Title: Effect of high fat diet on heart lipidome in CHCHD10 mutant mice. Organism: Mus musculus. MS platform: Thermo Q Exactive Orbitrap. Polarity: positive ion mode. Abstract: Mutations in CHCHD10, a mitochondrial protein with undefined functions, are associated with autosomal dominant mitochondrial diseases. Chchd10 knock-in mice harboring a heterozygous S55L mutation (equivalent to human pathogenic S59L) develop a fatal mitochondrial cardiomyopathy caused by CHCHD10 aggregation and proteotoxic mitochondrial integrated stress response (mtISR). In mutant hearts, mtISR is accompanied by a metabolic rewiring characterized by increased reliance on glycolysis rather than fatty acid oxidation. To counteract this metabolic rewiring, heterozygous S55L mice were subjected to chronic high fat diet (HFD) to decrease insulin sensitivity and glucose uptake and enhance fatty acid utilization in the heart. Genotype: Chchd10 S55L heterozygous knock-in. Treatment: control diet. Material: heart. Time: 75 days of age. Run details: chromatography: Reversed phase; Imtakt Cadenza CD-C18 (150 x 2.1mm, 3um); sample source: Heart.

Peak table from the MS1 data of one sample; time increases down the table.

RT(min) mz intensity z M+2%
20.94 568.5662 1.2e6 1 -
20.94 629.5117 9.6e5 - -
20.94 847.6835 5.1e5 - -
20.96 997.3077 4.2e5 - -
20.96 921.6446 3.8e5 - -
20.96 645.4860 3.5e5 - -
20.96 919.7400 3.0e5 - -
20.96 790.5340 3.0e5 - -
20.98 712.5850 2.9e6 1 -
20.98 738.6244 2.1e6 1 -
20.98 615.4956 1.4e6 1 -
20.98 742.6173 6.1e5 1 -
20.98 998.3097 4.5e5 1 -
20.98 733.5170 4.1e5 1 -
20.99 649.5163 3.4e6 1 -
20.99 670.5766 2.0e6 - -
20.99 717.5413 1.3e6 1 21
20.99 657.4851 1.2e6 - -
20.99 768.6327 1.1e6 1 -
20.99 822.6474 9.2e5 - -
20.99 771.6368 6.2e5 1 -
20.99 631.4695 5.0e5 - -
20.99 832.6209 4.9e5 - -
20.99 696.5773 4.8e5 - -
20.99 553.3897 4.7e5 - -
20.99 743.5788 4.7e5 - -
20.99 635.5418 4.1e5 - -
20.99 603.5327 3.3e5 - -
20.99 996.3099 3.1e5 - -
21.01 627.5350 5.8e6 1 10
21.01 644.5609 4.7e6 1 11
21.01 707.5006 3.7e6 1 -
21.01 653.5501 2.1e6 1 11
21.01 341.3046 1.3e6 1 -
21.01 669.5425 1.2e6 1 -
21.01 675.5327 1.2e6 1 -
21.01 794.6490 1.2e6 1 -
21.01 850.6310 1.0e6 - -
21.01 902.7016 9.0e5 1 -
21.01 609.5238 7.7e5 - -
21.01 665.4902 7.3e5 1 -
21.01 910.7113 7.1e5 - -
21.01 737.0573 3.7e5 - -
21.01 741.6420 3.0e5 - -
21.03 562.5558 2.9e6 1 -
21.03 800.6152 1.8e6 - -
21.03 602.5480 1.3e6 1 -
21.03 777.5629 7.0e5 - -
21.03 773.5918 6.9e5 - -
21.03 311.2368 3.8e5 - -
21.03 785.2326 3.2e5 - -
21.05 756.6343 4.1e6 1 19
21.05 709.5167 3.5e6 1 14
21.05 806.6049 3.1e6 1 -
21.05 580.5659 2.9e6 1 7
21.05 761.5892 2.5e6 - -
21.05 671.5576 2.1e6 1 13
21.05 683.5008 2.0e6 1 16
21.05 828.5880 9.3e5 - -
21.05 828.6470 8.4e5 - -
21.05 829.6512 7.5e5 - -
21.05 655.5267 7.2e5 1 -
21.05 646.5458 7.0e5 - -
21.05 822.5977 5.1e5 1 -
21.05 728.6004 4.6e5 1 -
21.05 944.7940 4.6e5 1 -
21.05 630.5154 4.1e5 - -
21.05 819.5680 3.4e5 - -
21.05 665.5834 3.3e5 - -
21.07 770.5663 1.9e6 1 -
21.07 650.5714 1.9e6 1 -
21.07 758.6026 1.5e6 - -
21.07 909.7085 1.1e6 - -
21.07 632.5977 6.0e5 - -
21.07 929.7634 5.8e5 - -
21.07 894.6930 5.8e5 1 -
21.07 389.3047 4.5e5 - -
21.07 633.5807 3.1e5 - -
21.09 782.6499 6.4e6 1 -
21.09 796.5823 2.4e6 1 -
21.09 803.5786 9.4e5 - -
21.09 612.5920 8.9e5 1 32
21.09 982.7149 5.7e5 1 -
21.09 854.6546 4.4e5 1 -
21.09 671.5016 3.1e5 - -
21.11 1130.1257 4.8e6 1 30
21.11 624.6418 3.0e6 1 -
21.11 824.6158 1.8e6 - -
21.11 610.6264 1.6e6 1 -
21.11 829.5930 9.1e5 - -
21.11 960.7340 7.4e5 1 -
21.11 818.5643 6.6e5 - -
21.11 931.6903 3.9e5 1 -
21.13 638.6555 5.4e6 1 9
21.13 764.6394 3.1e6 1 -
21.13 609.6040 2.6e6 1 -
21.13 603.5214 2.2e6 1 -
21.13 623.6194 2.1e6 - -
21.13 1152.1076 1.8e6 1 37
21.13 838.6817 1.4e6 1 -
